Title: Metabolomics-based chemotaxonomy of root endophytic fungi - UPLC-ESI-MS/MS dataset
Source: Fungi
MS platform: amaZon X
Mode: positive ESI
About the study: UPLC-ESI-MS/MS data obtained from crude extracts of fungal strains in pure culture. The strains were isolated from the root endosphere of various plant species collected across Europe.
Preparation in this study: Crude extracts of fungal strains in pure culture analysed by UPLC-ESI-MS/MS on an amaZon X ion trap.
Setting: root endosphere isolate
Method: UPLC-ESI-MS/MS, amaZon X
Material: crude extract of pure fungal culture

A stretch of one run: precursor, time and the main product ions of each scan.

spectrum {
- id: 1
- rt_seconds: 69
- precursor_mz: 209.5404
m/z	I(rel)
190.992	1.00
163.049	0.34
165.065	0.25
123.058	0.24
144.997	0.21
206.057	0.20
135.057	0.18
149.075	0.15
137.041	0.12
148.847	0.12
190.007	0.11
132.959	0.11
158.850	0.10
121.032	0.08
188.983	0.08
207.897	0.08
177.087	0.07
159.063	0.07
}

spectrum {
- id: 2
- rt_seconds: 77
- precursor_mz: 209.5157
m/z	I(rel)
191.036	1.00
132.986	0.38
177.099	0.26
192.987	0.18
111.123	0.18
123.011	0.17
149.064	0.14
207.968	0.14
163.030	0.14
189.078	0.14
105.083	0.13
166.964	0.13
159.046	0.12
135.012	0.12
165.014	0.12
179.071	0.08
136.984	0.07
146.991	0.06
152.896	0.05
186.866	0.05
163.194	0.05
136.053	0.04
}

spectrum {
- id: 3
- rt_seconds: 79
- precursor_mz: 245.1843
m/z	I(rel)
217.088	1.00
120.073	0.75
227.039	0.29
225.965	0.24
200.045	0.20
225.037	0.16
204.945	0.13
165.025	0.12
199.054	0.12
215.030	0.11
207.933	0.10
185.115	0.09
233.078	0.09
219.862	0.08
131.020	0.08
222.979	0.08
200.960	0.08
215.913	0.08
197.024	0.08
242.897	0.07
187.085	0.07
230.958	0.07
135.056	0.06
230.800	0.06
232.903	0.06
164.053	0.06
}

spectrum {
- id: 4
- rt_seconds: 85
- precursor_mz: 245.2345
m/z	I(rel)
120.079	1.00
217.069	0.65
215.145	0.20
226.038	0.12
242.979	0.12
131.024	0.11
192.959	0.10
121.103	0.10
186.184	0.10
172.922	0.09
200.093	0.09
165.002	0.08
208.046	0.08
216.054	0.07
173.928	0.07
198.897	0.07
123.114	0.07
226.898	0.07
173.123	0.07
114.046	0.06
159.183	0.06
198.036	0.06
245.233	0.05
223.960	0.05
230.960	0.05
209.990	0.05
188.928	0.05
227.988	0.05
}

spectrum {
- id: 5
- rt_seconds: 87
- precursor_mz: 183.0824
m/z	I(rel)
141.941	1.00
140.928	0.68
163.901	0.68
133.116	0.38
163.018	0.38
153.067	0.34
109.018	0.33
177.803	0.31
134.999	0.31
159.892	0.29
165.023	0.29
119.162	0.27
173.084	0.23
166.990	0.23
151.081	0.22
149.053	0.15
}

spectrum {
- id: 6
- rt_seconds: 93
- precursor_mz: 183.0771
m/z	I(rel)
159.978	1.00
165.080	0.68
141.928	0.55
170.991	0.44
163.073	0.39
149.073	0.35
154.866	0.34
161.897	0.15
162.803	0.14
163.869	0.12
162.099	0.12
123.960	0.11
}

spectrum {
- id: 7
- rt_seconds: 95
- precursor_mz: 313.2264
m/z	I(rel)
257.199	1.00
246.949	0.78
294.123	0.75
109.095	0.73
294.958	0.68
123.119	0.67
293.908	0.55
237.251	0.48
237.056	0.48
301.955	0.47
289.959	0.46
298.016	0.46
239.296	0.42
266.066	0.37
255.019	0.36
185.040	0.36
300.021	0.36
293.107	0.31
300.835	0.27
250.972	0.26
258.141	0.26
168.990	0.26
276.076	0.25
309.780	0.25
290.694	0.24
295.102	0.24
311.712	0.24
227.869	0.24
}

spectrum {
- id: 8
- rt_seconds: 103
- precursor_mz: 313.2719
m/z	I(rel)
293.923	1.00
109.070	0.87
202.980	0.68
294.966	0.58
123.099	0.49
277.155	0.49
237.217	0.48
219.148	0.44
227.272	0.42
266.132	0.41
269.812	0.40
291.959	0.39
270.884	0.38
291.140	0.37
295.234	0.37
295.982	0.36
253.307	0.34
125.113	0.33
309.786	0.31
266.977	0.29
239.092	0.29
178.052	0.29
290.762	0.29
}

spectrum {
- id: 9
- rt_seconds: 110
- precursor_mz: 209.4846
m/z	I(rel)
191.032	1.00
189.043	0.59
135.060	0.44
123.103	0.42
176.992	0.35
205.116	0.30
192.967	0.28
192.076	0.24
146.115	0.23
163.135	0.20
148.924	0.18
147.122	0.17
165.002	0.17
205.933	0.17
136.053	0.13
191.903	0.12
171.116	0.11
180.149	0.09
164.021	0.09
166.961	0.08
158.969	0.08
105.072	0.07
}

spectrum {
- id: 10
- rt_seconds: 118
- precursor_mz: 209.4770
m/z	I(rel)
191.046	1.00
123.030	0.28
188.951	0.27
163.078	0.26
192.984	0.24
104.983	0.22
134.997	0.16
158.983	0.13
122.051	0.13
165.062	0.13
160.959	0.11
167.053	0.10
131.080	0.08
177.050	0.07
179.115	0.07
185.803	0.05
105.113	0.05
165.928	0.04
}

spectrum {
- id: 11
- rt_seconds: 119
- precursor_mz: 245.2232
m/z	I(rel)
217.089	1.00
120.063	0.96
226.036	0.31
242.972	0.23
185.020	0.21
198.988	0.19
198.053	0.15
224.931	0.14
219.929	0.13
230.951	0.13
197.043	0.11
188.812	0.09
189.087	0.09
186.164	0.09
125.147	0.09
234.972	0.09
216.021	0.08
145.085	0.08
210.998	0.07
221.917	0.07
227.991	0.06
197.251	0.06
182.897	0.06
215.047	0.06
225.100	0.06
178.147	0.05
}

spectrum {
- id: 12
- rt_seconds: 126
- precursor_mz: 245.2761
m/z	I(rel)
120.075	1.00
217.083	1.00
187.109	0.21
200.094	0.19
215.106	0.15
214.895	0.14
225.077	0.13
197.078	0.12
130.022	0.12
185.169	0.11
227.983	0.11
121.143	0.10
181.000	0.10
225.992	0.10
120.928	0.09
205.866	0.09
173.085	0.08
153.025	0.08
165.053	0.07
222.269	0.07
132.053	0.07
229.990	0.07
214.115	0.07
227.052	0.07
242.272	0.06
204.959	0.06
158.967	0.06
183.942	0.06
}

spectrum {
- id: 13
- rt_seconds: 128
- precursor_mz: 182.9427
m/z	I(rel)
141.948	1.00
159.900	0.99
153.097	0.66
140.021	0.45
163.882	0.33
155.042	0.31
163.025	0.24
115.022	0.22
165.135	0.22
173.991	0.19
125.021	0.11
179.927	0.10
154.022	0.08
116.110	0.07
}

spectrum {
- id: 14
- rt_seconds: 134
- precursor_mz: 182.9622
m/z	I(rel)
140.013	1.00
163.844	0.73
141.912	0.60
149.012	0.60
159.921	0.58
165.091	0.27
173.897	0.21
135.027	0.20
140.943	0.20
162.934	0.19
109.115	0.13
124.896	0.11
}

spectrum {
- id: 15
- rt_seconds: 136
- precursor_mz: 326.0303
m/z	I(rel)
293.872	1.00
292.871	0.83
284.001	0.79
310.952	0.60
310.165	0.55
281.006	0.54
266.981	0.48
265.874	0.41
253.961	0.40
307.039	0.39
303.777	0.35
237.937	0.33
282.912	0.33
262.146	0.33
299.944	0.32
303.342	0.31
298.970	0.30
271.904	0.30
281.907	0.29
308.007	0.29
306.030	0.28
278.003	0.28
282.321	0.27
304.075	0.25
300.177	0.24
311.913	0.24
294.928	0.24
252.065	0.24
}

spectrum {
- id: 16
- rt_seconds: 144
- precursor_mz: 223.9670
m/z	I(rel)
178.124	1.00
204.025	0.60
119.052	0.45
200.901	0.37
157.085	0.24
179.029	0.20
199.960	0.20
176.084	0.19
176.950	0.19
165.028	0.18
150.088	0.14
194.023	0.12
121.115	0.12
164.169	0.12
182.043	0.12
}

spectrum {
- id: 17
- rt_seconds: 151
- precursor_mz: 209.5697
m/z	I(rel)
190.993	1.00
163.038	0.53
123.035	0.40
167.034	0.37
176.994	0.37
180.073	0.33
192.923	0.26
178.803	0.23
149.033	0.22
191.868	0.13
135.050	0.13
146.991	0.12
131.991	0.11
158.992	0.10
191.247	0.09
137.045	0.09
133.072	0.08
}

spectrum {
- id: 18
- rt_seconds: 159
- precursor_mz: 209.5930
m/z	I(rel)
191.001	1.00
123.121	0.70
176.997	0.28
162.969	0.25
189.875	0.24
165.959	0.19
193.014	0.19
192.001	0.18
165.117	0.17
133.021	0.17
135.065	0.16
137.089	0.13
179.022	0.12
158.999	0.09
173.147	0.08
167.029	0.08
205.907	0.08
149.020	0.08
181.122	0.08
147.053	0.07
109.022	0.06
189.115	0.06
}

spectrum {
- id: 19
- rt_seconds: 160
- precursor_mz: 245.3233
m/z	I(rel)
120.082	1.00
217.052	0.48
186.217	0.30
237.974	0.15
227.008	0.15
165.088	0.15
161.118	0.15
133.063	0.11
215.073	0.10
225.904	0.09
225.054	0.09
199.866	0.08
197.959	0.08
227.931	0.08
121.077	0.07
215.869	0.07
135.116	0.07
234.907	0.06
230.909	0.06
187.023	0.06
160.053	0.05
197.050	0.05
206.899	0.05
233.065	0.05
205.086	0.05
156.084	0.04
169.085	0.04
}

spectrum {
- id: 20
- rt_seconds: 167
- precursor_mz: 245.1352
m/z	I(rel)
217.070	1.00
120.036	0.85
227.050	0.26
215.059	0.23
226.077	0.22
165.003	0.16
199.930	0.14
228.891	0.13
187.029	0.13
201.882	0.12
200.100	0.11
185.993	0.10
159.085	0.09
235.829	0.09
198.051	0.08
233.916	0.08
219.887	0.07
182.084	0.06
239.742	0.06
143.959	0.06
198.887	0.06
172.964	0.06
203.897	0.05
185.096	0.05
221.122	0.05
}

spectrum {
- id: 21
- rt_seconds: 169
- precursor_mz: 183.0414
m/z	I(rel)
143.944	1.00
138.973	0.74
159.956	0.54
153.094	0.32
163.049	0.29
157.960	0.28
163.939	0.27
141.890	0.23
151.054	0.22
156.963	0.21
140.923	0.17
168.178	0.17
160.928	0.17
175.928	0.17
}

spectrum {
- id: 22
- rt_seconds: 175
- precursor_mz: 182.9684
m/z	I(rel)
139.941	1.00
163.086	0.67
109.110	0.59
140.911	0.58
173.990	0.41
141.872	0.36
157.928	0.34
135.147	0.26
122.079	0.21
111.084	0.16
139.014	0.14
}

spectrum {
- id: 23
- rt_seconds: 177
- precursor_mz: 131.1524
m/z	I(rel)
113.963	1.00
123.397	0.73
111.082	0.31
114.895	0.14
}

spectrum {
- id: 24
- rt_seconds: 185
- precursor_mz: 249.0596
m/z	I(rel)
207.938	1.00
225.961	0.97
233.942	0.38
221.013	0.25
226.947	0.23
219.011	0.21
198.000	0.19
179.994	0.15
230.032	0.15
205.867	0.13
164.901	0.13
227.920	0.10
203.076	0.10
210.964	0.10
202.001	0.09
205.039	0.08
231.124	0.07
180.898	0.07
228.185	0.07
178.001	0.06
225.249	0.06
230.841	0.06
239.766	0.06
159.099	0.06
231.925	0.06
223.927	0.06
238.103	0.05
187.105	0.05
}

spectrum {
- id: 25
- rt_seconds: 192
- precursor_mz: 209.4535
m/z	I(rel)
191.030	1.00
123.053	0.33
165.044	0.28
177.046	0.18
135.091	0.16
167.003	0.14
133.128	0.11
163.054	0.10
148.049	0.10
164.053	0.10
137.084	0.08
155.946	0.07
196.897	0.06
189.785	0.06
191.881	0.05
139.991	0.05
159.075	0.05
190.240	0.05
}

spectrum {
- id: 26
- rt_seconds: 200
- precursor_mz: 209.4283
m/z	I(rel)
191.031	1.00
123.048	0.19
181.108	0.18
163.139	0.18
204.962	0.18
149.079	0.16
139.147	0.13
135.073	0.13
190.056	0.12
193.087	0.12
133.124	0.11
177.030	0.10
165.143	0.10
105.104	0.10
110.043	0.09
179.201	0.09
186.784	0.06
178.958	0.05
160.990	0.05
180.084	0.05
151.053	0.05
167.131	0.05
}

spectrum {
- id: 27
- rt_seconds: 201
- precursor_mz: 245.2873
m/z	I(rel)
217.080	1.00
120.089	0.64
197.087	0.27
227.065	0.24
226.184	0.15
186.221	0.13
183.090	0.13
228.210	0.12
215.119	0.11
188.062	0.11
199.072	0.08
121.078	0.08
225.000	0.08
225.886	0.08
172.973	0.08
187.181	0.08
136.090	0.06
242.875	0.06
161.085	0.06
129.959	0.06
131.865	0.06
223.803	0.06
197.991	0.05
}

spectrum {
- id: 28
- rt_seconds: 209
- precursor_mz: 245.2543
m/z	I(rel)
120.062	1.00
217.002	0.84
172.914	0.58
215.081	0.36
226.924	0.32
188.931	0.25
217.149	0.25
185.020	0.21
242.991	0.19
166.949	0.17
141.978	0.16
222.785	0.16
211.206	0.15
141.022	0.14
233.954	0.11
124.959	0.11
200.060	0.11
199.060	0.10
187.178	0.09
239.858	0.08
}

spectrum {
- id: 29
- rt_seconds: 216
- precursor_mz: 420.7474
m/z	I(rel)
404.090	1.00
374.055	0.46
376.093	0.45
336.013	0.34
360.049	0.34
338.049	0.33
392.059	0.30
346.147	0.30
359.033	0.29
402.034	0.29
358.082	0.20
330.062	0.19
298.015	0.17
295.987	0.16
375.113	0.16
332.107	0.15
377.101	0.13
320.013	0.12
403.064	0.12
250.014	0.11
275.981	0.11
149.121	0.10
255.959	0.10
389.072	0.09
322.032	0.09
394.039	0.09
268.980	0.08
356.178	0.08
}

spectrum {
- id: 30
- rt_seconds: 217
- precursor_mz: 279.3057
m/z	I(rel)
255.952	1.00
256.940	0.22
251.057	0.12
257.235	0.11
227.977	0.09
238.023	0.07
257.966	0.06
225.991	0.05
253.983	0.05
239.032	0.04
}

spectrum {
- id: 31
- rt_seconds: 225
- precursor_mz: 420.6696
m/z	I(rel)
401.063	1.00
397.930	0.68
402.044	0.65
373.983	0.61
403.999	0.61
357.116	0.45
375.157	0.44
398.903	0.41
395.833	0.40
361.063	0.37
319.082	0.35
390.103	0.34
411.775	0.33
359.172	0.32
404.175	0.32
392.215	0.31
403.216	0.30
332.010	0.30
359.968	0.29
249.944	0.29
361.965	0.29
358.072	0.27
399.203	0.27
393.038	0.27
380.013	0.26
278.053	0.25
274.802	0.25
339.027	0.25
}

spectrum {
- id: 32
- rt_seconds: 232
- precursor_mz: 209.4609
m/z	I(rel)
191.029	1.00
179.004	0.48
123.082	0.42
105.050	0.29
177.002	0.27
181.093	0.24
130.996	0.22
133.066	0.18
163.025	0.17
135.121	0.17
190.013	0.15
167.922	0.12
147.022	0.10
207.869	0.09
166.928	0.09
194.897	0.09
137.093	0.08
145.928	0.08
148.992	0.07
165.058	0.07
}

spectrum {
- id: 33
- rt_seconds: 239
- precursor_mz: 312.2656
m/z	I(rel)
177.038	1.00
145.033	0.72
187.992	0.60
178.031	0.10
146.053	0.08
117.086	0.07
188.975	0.07
175.082	0.04
}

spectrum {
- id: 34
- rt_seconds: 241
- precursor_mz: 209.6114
m/z	I(rel)
190.979	1.00
122.969	0.37
191.997	0.35
163.073	0.30
187.938	0.27
201.053	0.22
177.039	0.19
166.081	0.18
151.109	0.18
101.043	0.18
108.986	0.17
192.995	0.14
114.959	0.14
167.098	0.12
105.142	0.12
189.990	0.10
173.866	0.10
179.053	0.10
163.803	0.09
}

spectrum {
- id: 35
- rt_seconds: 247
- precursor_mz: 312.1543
m/z	I(rel)
177.024	1.00
187.984	1.00
145.039	0.91
293.042	0.20
296.061	0.13
287.003	0.11
292.114	0.11
253.050	0.08
263.091	0.08
287.709	0.07
252.047	0.07
206.072	0.07
265.991	0.07
281.966	0.07
257.127	0.06
295.091	0.06
273.984	0.06
308.700	0.06
268.026	0.06
310.272	0.06
302.110	0.05
218.003	0.05
275.206	0.05
291.211	0.05
247.109	0.05
278.151	0.05
}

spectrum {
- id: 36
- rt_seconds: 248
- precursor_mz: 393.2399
m/z	I(rel)
300.057	1.00
375.077	0.44
216.006	0.35
361.079	0.25
301.048	0.19
333.049	0.12
376.032	0.09
343.073	0.09
217.090	0.06
374.132	0.05
362.060	0.05
343.984	0.04
}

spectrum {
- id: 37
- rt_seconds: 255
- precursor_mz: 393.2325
m/z	I(rel)
300.086	1.00
375.138	0.98
216.066	0.53
376.139	0.50
343.125	0.40
268.089	0.36
148.975	0.32
373.897	0.31
269.185	0.31
211.050	0.31
333.085	0.28
267.177	0.27
374.153	0.26
279.079	0.25
301.170	0.24
350.940	0.23
260.029	0.22
239.040	0.21
332.162	0.20
227.083	0.20
166.982	0.20
356.120	0.20
281.065	0.19
251.136	0.19
363.022	0.19
373.165	0.18
361.141	0.17
323.180	0.17
}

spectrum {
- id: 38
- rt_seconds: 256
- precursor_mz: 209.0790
m/z	I(rel)
191.030	1.00
189.015	0.40
163.126	0.33
206.958	0.13
165.126	0.13
133.110	0.13
122.957	0.11
149.030	0.10
147.126	0.10
158.996	0.09
189.999	0.09
192.989	0.09
167.018	0.09
137.141	0.07
181.166	0.07
179.071	0.05
198.772	0.05
}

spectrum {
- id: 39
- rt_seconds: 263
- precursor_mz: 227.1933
m/z	I(rel)
183.022	1.00
209.050	0.13
207.111	0.04
165.038	0.04
}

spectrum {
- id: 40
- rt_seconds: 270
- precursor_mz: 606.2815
m/z	I(rel)
518.060	1.00
561.956	0.52
519.056	0.28
562.963	0.17
490.016	0.14
544.916	0.06
519.956	0.06
516.004	0.05
}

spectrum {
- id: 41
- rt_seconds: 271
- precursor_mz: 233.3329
m/z	I(rel)
205.030	1.00
203.985	0.94
189.905	0.45
215.803	0.39
200.897	0.29
173.025	0.27
189.237	0.22
186.991	0.20
218.084	0.15
217.209	0.13
174.178	0.12
163.022	0.12
213.772	0.11
213.081	0.11
205.201	0.11
190.041	0.09
186.084	0.08
223.991	0.07
173.833	0.07
220.803	0.07
102.085	0.06
230.020	0.06
}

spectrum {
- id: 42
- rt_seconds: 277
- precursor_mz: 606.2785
m/z	I(rel)
518.004	1.00
561.975	0.68
586.966	0.34
519.023	0.30
562.951	0.19
588.012	0.19
490.016	0.18
589.048	0.17
589.986	0.13
561.027	0.11
560.541	0.10
491.046	0.09
570.979	0.08
502.009	0.08
519.957	0.08
544.914	0.08
596.829	0.07
542.902	0.07
563.937	0.07
534.021	0.07
547.786	0.06
545.987	0.06
516.003	0.06
575.996	0.06
587.511	0.06
542.090	0.06
564.941	0.06
575.350	0.06
}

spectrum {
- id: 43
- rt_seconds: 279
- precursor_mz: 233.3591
m/z	I(rel)
204.979	1.00
202.995	0.60
159.098	0.55
214.000	0.51
162.967	0.47
209.956	0.41
222.022	0.39
217.030	0.36
173.954	0.35
184.036	0.30
186.026	0.27
223.084	0.27
144.996	0.27
218.942	0.23
212.994	0.22
160.991	0.22
147.161	0.22
204.013	0.20
}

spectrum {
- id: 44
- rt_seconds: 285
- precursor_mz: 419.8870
m/z	I(rel)
401.113	1.00
402.090	0.29
371.121	0.15
249.090	0.11
387.126	0.07
355.017	0.06
234.110	0.05
217.008	0.04
403.135	0.04
}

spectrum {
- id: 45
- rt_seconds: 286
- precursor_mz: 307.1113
m/z	I(rel)
269.044	1.00
287.052	0.75
270.055	0.20
259.067	0.20
243.053	0.19
288.076	0.15
261.070	0.10
241.011	0.07
289.021	0.05
260.103	0.05
}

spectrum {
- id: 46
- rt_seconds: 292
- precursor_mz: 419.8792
m/z	I(rel)
401.083	1.00
402.099	0.29
395.904	0.13
400.115	0.12
403.026	0.08
396.773	0.08
355.083	0.08
398.027	0.08
249.074	0.08
387.132	0.07
394.889	0.06
396.222	0.06
395.443	0.06
397.073	0.06
371.127	0.05
329.138	0.05
358.163	0.04
378.983	0.04
}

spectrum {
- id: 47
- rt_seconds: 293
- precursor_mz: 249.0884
m/z	I(rel)
159.063	1.00
229.008	0.98
231.053	0.75
187.052	0.72
200.956	0.60
236.931	0.46
215.022	0.45
207.009	0.40
189.012	0.39
203.081	0.38
229.988	0.38
183.048	0.37
199.212	0.34
227.180	0.33
216.980	0.29
161.115	0.28
131.036	0.27
230.153	0.26
}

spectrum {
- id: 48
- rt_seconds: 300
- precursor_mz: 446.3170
m/z	I(rel)
270.995	1.00
176.036	0.81
272.047	0.21
429.073	0.13
158.055	0.12
428.004	0.10
427.102	0.08
423.935	0.08
361.953	0.07
357.090	0.07
416.099	0.06
429.952	0.06
424.338	0.06
405.919	0.06
177.006	0.06
}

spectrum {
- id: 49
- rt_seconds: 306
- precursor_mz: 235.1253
m/z	I(rel)
191.041	1.00
217.114	0.24
177.029	0.12
204.922	0.05
205.126	0.05
197.075	0.04
}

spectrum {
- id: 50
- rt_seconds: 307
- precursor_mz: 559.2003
m/z	I(rel)
498.997	1.00
540.991	0.39
348.978	0.26
499.988	0.26
365.033	0.23
360.158	0.13
339.035	0.10
541.956	0.09
366.994	0.08
497.027	0.06
366.069	0.06
349.967	0.06
219.016	0.05
}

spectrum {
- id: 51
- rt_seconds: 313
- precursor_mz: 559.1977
m/z	I(rel)
499.017	1.00
541.011	0.30
499.996	0.28
348.977	0.26
365.027	0.20
542.029	0.15
338.995	0.13
367.023	0.09
497.049	0.08
218.996	0.06
543.038	0.06
360.136	0.06
349.966	0.05
540.047	0.05
498.036	0.05
366.003	0.05
513.979	0.04
521.964	0.04
}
